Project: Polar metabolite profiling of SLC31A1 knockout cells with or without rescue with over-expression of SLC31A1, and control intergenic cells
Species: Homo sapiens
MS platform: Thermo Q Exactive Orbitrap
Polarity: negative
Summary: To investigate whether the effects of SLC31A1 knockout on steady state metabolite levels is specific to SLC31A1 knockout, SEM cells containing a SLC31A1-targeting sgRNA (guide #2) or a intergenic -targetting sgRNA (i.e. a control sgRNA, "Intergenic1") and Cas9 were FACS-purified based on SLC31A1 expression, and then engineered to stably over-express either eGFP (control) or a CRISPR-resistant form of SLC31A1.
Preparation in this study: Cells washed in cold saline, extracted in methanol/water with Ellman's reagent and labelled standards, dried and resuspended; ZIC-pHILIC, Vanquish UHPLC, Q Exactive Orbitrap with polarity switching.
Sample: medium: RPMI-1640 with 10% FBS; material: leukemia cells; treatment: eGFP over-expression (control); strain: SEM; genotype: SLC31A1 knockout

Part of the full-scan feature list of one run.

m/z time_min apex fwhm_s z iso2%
345.002 5.44 1.9e6 10 - -
243.990 5.44 1.9e6 10 - -
395.054 5.46 3.3e6 6 - -
228.008 5.46 2.2e6 13 - -
88.107 5.49 3.3e6 32 - -
394.760 5.49 3.1e6 19 - -
257.874 5.51 2.7e6 10 - -
395.995 5.52 3.6e6 14 - -
306.962 5.52 3.3e6 4 - -
214.987 5.52 3.2e6 8 - -
256.974 5.52 2.3e6 8 - -
78.906 5.52 2.1e6 10 - -
245.982 5.54 2.9e6 13 - -
257.960 5.54 3.3e6 6 - -
217.987 5.54 3.2e6 6 - -
177.979 5.54 3.2e6 8 - -
258.090 5.54 3.1e6 8 - -
258.004 5.54 3.0e6 5 - -
139.985 5.54 2.9e6 6 - -
134.007 5.54 2.5e6 6 - -
230.995 5.54 2.5e6 5 - -
259.970 5.54 2.4e6 6 - -
262.983 5.54 2.1e6 5 - -
112.987 5.54 2.1e6 11 - -
164.989 5.54 2.1e6 8 - -
261.990 5.54 1.8e6 5 - -
178.987 5.54 1.6e6 8 - -
147.015 5.54 1.5e6 8 - -
154.996 5.57 3.6e6 8 - -
225.997 5.57 3.3e6 27 - -
813.923 5.57 3.0e6 10 - -
226.009 5.57 2.5e6 4 - -
174.002 5.57 2.5e6 8 - -
123.986 5.57 1.9e6 6 - -
257.956 5.57 1.4e6 5 - -
120.999 5.60 2.5e6 5 - -
167.005 5.60 2.5e6 11 - -
232.993 5.60 2.4e6 10 - -
372.958 5.60 1.6e6 5 - -
259.963 5.60 1.1e6 6 - -
